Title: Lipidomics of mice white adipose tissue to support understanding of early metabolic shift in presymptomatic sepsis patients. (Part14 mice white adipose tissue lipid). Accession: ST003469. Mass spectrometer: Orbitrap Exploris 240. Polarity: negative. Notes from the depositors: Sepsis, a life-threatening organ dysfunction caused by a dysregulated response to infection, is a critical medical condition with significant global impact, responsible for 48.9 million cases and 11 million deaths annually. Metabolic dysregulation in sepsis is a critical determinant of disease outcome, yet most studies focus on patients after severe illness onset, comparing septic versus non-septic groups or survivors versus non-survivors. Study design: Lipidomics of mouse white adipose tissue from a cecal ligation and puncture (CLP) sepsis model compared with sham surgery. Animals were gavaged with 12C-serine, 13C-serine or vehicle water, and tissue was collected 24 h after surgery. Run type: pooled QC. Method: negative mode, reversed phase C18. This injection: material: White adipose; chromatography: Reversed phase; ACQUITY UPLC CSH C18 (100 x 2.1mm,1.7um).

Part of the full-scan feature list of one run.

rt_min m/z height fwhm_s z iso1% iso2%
3.45 770.107 3.7e5 7 - - -
3.45 1312.168 3.2e5 5 1 96 -
3.45 225.008 2.9e5 2 - - -
3.46 743.139 2.5e6 3 1 72 55
3.46 639.128 2.3e6 3 1 55 -
3.46 589.070 2.3e6 4 1 52 33
3.46 203.087 2.0e6 5 - - -
3.46 1116.213 2.0e6 3 1 91 59
3.46 1223.272 1.7e6 4 1 122 -
3.46 1205.261 1.5e6 3 1 110 107
3.46 1275.197 1.4e6 4 - - -
3.46 449.043 1.2e6 4 1 33 18
3.46 1274.197 1.0e6 5 - - -
3.46 759.004 9.1e5 5 1 43 52
3.46 203.074 7.6e5 4 - - -
3.46 491.090 7.5e5 3 1 29 -
3.46 539.093 6.9e5 3 - - -
3.46 762.150 6.7e5 2 - - -
3.46 701.028 6.1e5 4 - - -
3.46 761.149 5.0e5 3 - - -
3.46 694.056 4.8e5 3 - - -
3.46 814.013 4.7e5 5 - - -
3.46 808.156 4.5e5 3 - - -
3.46 762.003 4.5e5 4 - - -
3.46 699.106 4.0e5 7 - - -
3.46 772.112 3.9e5 5 - - -
3.46 1247.229 3.9e5 3 - - -
3.46 249.978 3.8e5 25 - - -
3.46 806.037 3.8e5 3 - - -
3.46 579.041 3.5e5 3 - - -
3.46 227.492 3.3e5 5 - - -
3.47 719.103 1.5e6 3 - - -
3.47 1115.211 1.4e6 4 - - -
3.47 597.099 6.1e5 3 - - -
3.47 696.149 5.4e5 4 - - -
3.47 201.071 5.4e5 4 - - -
3.47 807.155 5.1e5 3 - - -
3.47 771.111 4.8e5 5 - - -
3.47 796.009 4.7e5 5 1 57 77
3.47 825.042 4.2e5 5 1 49 -
